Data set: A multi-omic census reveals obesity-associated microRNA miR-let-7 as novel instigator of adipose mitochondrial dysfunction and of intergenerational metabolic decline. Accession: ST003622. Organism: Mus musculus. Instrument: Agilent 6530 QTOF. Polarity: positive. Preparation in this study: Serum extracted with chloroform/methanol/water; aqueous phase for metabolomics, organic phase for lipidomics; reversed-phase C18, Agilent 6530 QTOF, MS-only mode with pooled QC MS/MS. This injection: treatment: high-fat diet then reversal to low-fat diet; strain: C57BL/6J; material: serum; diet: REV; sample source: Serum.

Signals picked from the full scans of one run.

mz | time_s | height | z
100.076 | 78 | 2.9e3 | -
163.060 | 78 | 7.6e2 | -
102.013 | 79 | 1.4e3 | -
180.993 | 79 | 8.6e2 | -
127.040 | 79 | 7.7e2 | -
100.039 | 79 | 6.9e2 | -
143.033 | 79 | 3.6e3 | -
165.013 | 79 | 3.3e3 | -
158.003 | 79 | 2.1e3 | -
172.957 | 79 | 2.0e3 | -
158.962 | 79 | 1.9e3 | -
182.986 | 79 | 1.4e3 | -
113.034 | 79 | 2.3e3 | -
294.019 | 80 | 2.5e3 | -
220.118 | 80 | 1.8e3 | -
418.986 | 80 | 1.2e3 | -
549.053 | 80 | 3.7e3 | -
571.038 | 80 | 3.4e3 | -
144.101 | 80 | 3.1e3 | -
359.049 | 80 | 2.9e3 | -
268.963 | 80 | 1.5e3 | -
282.123 | 80 | 1.5e3 | -
299.959 | 80 | 1.2e3 | -
541.089 | 80 | 9.2e2 | -
141.041 | 80 | 8.9e2 | -
565.021 | 80 | 7.1e2 | -
286.142 | 80 | 1.9e3 | -
250.973 | 80 | 1.2e3 | -
379.033 | 80 | 1.0e3 | -
447.687 | 80 | 1.0e3 | -
633.069 | 80 | 8.6e2 | -
247.130 | 80 | 7.8e2 | -
176.055 | 81 | 3.0e3 | -
443.055 | 81 | 1.4e3 | -
347.020 | 81 | 9.1e2 | -
220.023 | 81 | 8.9e2 | -
102.128 | 81 | 6.8e2 | -
310.972 | 81 | 2.9e3 | -
500.977 | 81 | 1.2e3 | -
351.999 | 81 | 8.4e2 | -
303.031 | 81 | 4.0e3 | -
190.119 | 81 | 2.1e3 | -
373.055 | 81 | 1.2e3 | -
325.013 | 81 | 1.2e3 | -
97.969 | 81 | 8.6e2 | -
167.027 | 81 | 8.0e2 | -
202.032 | 81 | 6.6e2 | -
578.119 | 82 | 3.6e3 | -
156.070 | 82 | 2.1e3 | -
600.101 | 82 | 1.5e3 | -
131.930 | 82 | 1.5e3 | -
166.071 | 82 | 1.5e3 | -
185.040 | 82 | 1.3e3 | -
192.962 | 82 | 7.2e2 | -
580.113 | 82 | 6.8e2 | -
270.958 | 82 | 2.0e3 | -
404.176 | 82 | 1.8e3 | -
164.922 | 82 | 1.7e3 | -
143.119 | 82 | 1.3e3 | -
276.011 | 82 | 6.8e2 | -
126.021 | 82 | 2.6e3 | -
98.984 | 82 | 2.3e3 | -
318.081 | 82 | 1.7e3 | -
309.112 | 82 | 1.6e3 | -
247.016 | 82 | 1.1e3 | -
178.123 | 82 | 8.6e2 | -
147.109 | 83 | 3.5e3 | -
106.049 | 83 | 2.4e3 | -
233.984 | 83 | 2.4e3 | -
311.040 | 83 | 2.3e3 | -
63.045 | 83 | 2.2e3 | -
61.010 | 83 | 2.1e3 | -
119.035 | 83 | 1.8e3 | -
177.004 | 83 | 1.7e3 | -
186.076 | 83 | 1.4e3 | -
257.091 | 83 | 9.7e2 | -
427.096 | 83 | 9.2e2 | -
45.034 | 83 | 7.2e2 | -
161.018 | 83 | 6.7e2 | -
227.007 | 83 | 6.6e2 | -
140.068 | 83 | 2.2e3 | -
110.034 | 83 | 2.0e3 | -
81.521 | 83 | 1.5e3 | -
181.067 | 83 | 1.5e3 | -
288.094 | 83 | 1.4e3 | -
185.986 | 83 | 8.4e2 | -
172.041 | 83 | 3.5e3 | -
160.132 | 83 | 2.5e3 | -
320.097 | 83 | 1.7e3 | -
373.037 | 83 | 1.6e3 | -
200.035 | 83 | 1.3e3 | -
357.213 | 83 | 7.4e2 | -
131.035 | 84 | 1.5e3 | -
74.060 | 84 | 1.2e3 | -
686.998 | 84 | 8.8e2 | -
405.026 | 84 | 1.9e3 | -
570.958 | 84 | 1.1e3 | -
784.969 | 84 | 8.7e2 | -
351.055 | 84 | 3.9e3 | -
665.016 | 84 | 3.8e3 | 1
130.083 | 84 | 2.4e3 | -
376.087 | 84 | 1.6e3 | -
901.001 | 84 | 1.2e3 | -
142.085 | 84 | 1.1e3 | -
42.034 | 84 | 9.4e2 | -
187.106 | 84 | 9.0e2 | -
250.113 | 84 | 8.8e2 | -
309.034 | 84 | 7.7e2 | -
249.146 | 84 | 7.4e2 | -
413.109 | 84 | 7.2e2 | -
334.969 | 85 | 2.4e3 | -
548.976 | 85 | 1.9e3 | -
879.022 | 85 | 1.6e3 | 1
645.015 | 85 | 1.6e3 | -
120.067 | 85 | 1.2e3 | -
68.998 | 85 | 1.0e3 | -
680.992 | 85 | 8.5e2 | -
415.967 | 85 | 7.9e2 | -
450.122 | 85 | 7.8e2 | -
459.958 | 85 | 7.7e2 | -
274.092 | 85 | 4.1e3 | -
252.972 | 85 | 3.9e3 | -
437.975 | 85 | 3.8e3 | -
469.105 | 85 | 3.2e3 | -
212.009 | 85 | 3.1e3 | 2
111.008 | 85 | 2.9e3 | -
423.009 | 85 | 2.9e3 | 1
431.011 | 85 | 2.3e3 | -
674.971 | 85 | 2.2e3 | 1
637.017 | 85 | 2.0e3 | -
253.045 | 85 | 1.6e3 | -
623.026 | 85 | 1.5e3 | -
491.088 | 85 | 1.4e3 | -
176.102 | 85 | 1.2e3 | -
43.018 | 85 | 1.2e3 | -
888.972 | 85 | 1.2e3 | -
659.001 | 85 | 1.1e3 | -
673.963 | 85 | 8.9e2 | -
308.525 | 85 | 7.5e2 | -
461.963 | 85 | 6.9e2 | -
294.102 | 85 | 4.1e3 | -
460.965 | 85 | 3.1e3 | -
444.996 | 85 | 2.1e3 | -
156.076 | 85 | 2.0e3 | -
466.981 | 85 | 1.9e3 | -
158.153 | 85 | 1.8e3 | -
272.008 | 85 | 1.2e3 | -
652.988 | 85 | 1.1e3 | -
194.115 | 85 | 8.0e2 | -
894.994 | 85 | 7.9e2 | -
164.097 | 85 | 7.4e2 | -
436.990 | 85 | 7.0e2 | -
136.508 | 86 | 1.5e3 | -
163.115 | 86 | 8.6e2 | -
235.000 | 86 | 7.5e2 | -
520.978 | 86 | 7.4e2 | -
193.117 | 86 | 3.7e3 | 1
119.089 | 86 | 1.5e3 | -
328.992 | 86 | 1.0e3 | -
603.074 | 86 | 6.9e2 | -
288.991 | 86 | 6.8e2 | -
178.121 | 86 | 7.7e2 | -
442.002 | 86 | 7.2e2 | -
452.998 | 86 | 6.9e2 | -
427.016 | 87 | 2.0e3 | -
96.044 | 87 | 1.2e3 | -
397.057 | 87 | 1.0e3 | -
472.989 | 87 | 1.0e3 | -
134.045 | 87 | 9.4e2 | -
334.094 | 87 | 8.9e2 | -
263.003 | 87 | 7.2e2 | -
170.080 | 87 | 4.2e3 | -
198.038 | 87 | 2.6e3 | -
258.979 | 87 | 1.9e3 | -
117.056 | 87 | 7.8e2 | -
89.058 | 87 | 7.7e2 | -
341.510 | 87 | 1.8e3 | -
202.028 | 87 | 1.3e3 | -
130.525 | 87 | 8.0e2 | -
511.761 | 87 | 7.6e2 | -
166.086 | 88 | 2.9e3 | -
113.963 | 88 | 8.9e2 | -
256.130 | 88 | 7.2e2 | -
218.140 | 88 | 3.5e3 | -
174.035 | 88 | 1.5e3 | -
202.032 | 88 | 1.4e3 | -
185.037 | 88 | 8.8e2 | -
88.077 | 88 | 7.8e2 | -
134.080 | 89 | 2.4e3 | -
679.103 | 89 | 2.2e3 | 1
689.060 | 89 | 1.4e3 | 1
415.076 | 89 | 9.7e2 | -
755.091 | 89 | 9.5e2 | -
673.096 | 89 | 8.2e2 | -
127.041 | 89 | 7.9e2 | -
538.128 | 89 | 1.6e3 | -
711.121 | 89 | 1.3e3 | -
326.560 | 89 | 1.1e3 | -
97.970 | 89 | 9.3e2 | -
88.075 | 89 | 9.0e2 | -
